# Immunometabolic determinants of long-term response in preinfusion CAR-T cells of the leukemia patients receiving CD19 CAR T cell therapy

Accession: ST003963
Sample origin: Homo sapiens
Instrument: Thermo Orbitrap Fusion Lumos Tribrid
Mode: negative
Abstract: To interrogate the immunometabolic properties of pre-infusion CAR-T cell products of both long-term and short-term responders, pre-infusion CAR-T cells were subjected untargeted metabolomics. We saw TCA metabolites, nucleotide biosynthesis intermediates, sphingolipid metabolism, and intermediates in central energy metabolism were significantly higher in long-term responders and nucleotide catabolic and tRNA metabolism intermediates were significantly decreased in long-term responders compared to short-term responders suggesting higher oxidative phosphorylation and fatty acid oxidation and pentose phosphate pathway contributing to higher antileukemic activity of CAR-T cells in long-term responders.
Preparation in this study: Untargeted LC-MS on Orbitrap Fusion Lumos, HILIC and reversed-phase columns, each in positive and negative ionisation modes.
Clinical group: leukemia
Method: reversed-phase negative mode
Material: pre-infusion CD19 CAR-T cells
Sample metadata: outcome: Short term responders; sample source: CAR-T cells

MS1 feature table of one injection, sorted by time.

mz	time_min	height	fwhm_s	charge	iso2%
379.0403	7.56	9.7e4	32	-	-
260.9798	7.56	9.6e4	32	-	-
301.0286	7.56	9.0e4	27	-	-
367.0401	7.56	8.0e4	27	-	-
289.0285	7.56	7.1e4	32	-	-
245.0212	7.56	6.7e4	26	-	-
140.9962	7.56	5.1e4	16	-	-
316.9871	7.57	2.7e5	12	-	-
220.9847	7.57	2.6e5	8	-	-
242.9872	7.57	2.5e5	30	-	-
202.0437	7.57	2.4e5	6	-	-
202.4759	7.57	2.1e5	4	-	-
294.9828	7.57	1.8e5	6	-	-
333.0175	7.57	1.7e5	69	-	-
270.2078	7.57	9.8e4	2	-	-
351.0457	7.57	9.8e4	20	-	-
309.0169	7.58	1.4e5	30	-	-
349.0299	7.58	1.2e5	39	-	-
212.9978	7.58	9.6e4	62	-	-
347.0338	7.58	7.8e4	40	-	-
223.0198	7.58	7.0e4	20	-	-
132.9909	7.58	6.2e4	10	-	-
323.0328	7.58	5.4e4	12	-	-
885.5516	7.58	5.1e4	3	-	-
251.0962	7.59	2.4e5	4	-	-
174.9565	7.59	2.4e5	36	-	-
252.9911	7.59	2.1e5	31	-	-
146.9663	7.59	1.7e5	31	-	-
277.0103	7.59	1.4e5	40	-	-
219.0055	7.59	1.1e5	42	-	-
154.9929	7.59	9.2e4	47	-	-
173.0822	7.59	5.3e4	23	-	-
547.0432	7.59	5.1e4	14	-	-
400.9889	7.59	5.1e4	9	-	-
248.9965	7.60	2.7e5	36	-	-
255.0063	7.60	1.8e5	48	-	-
286.9766	7.60	1.5e5	6	-	-
201.9993	7.60	1.4e5	7	-	-
285.0167	7.60	1.1e5	44	-	-
281.0223	7.60	9.5e4	26	-	-
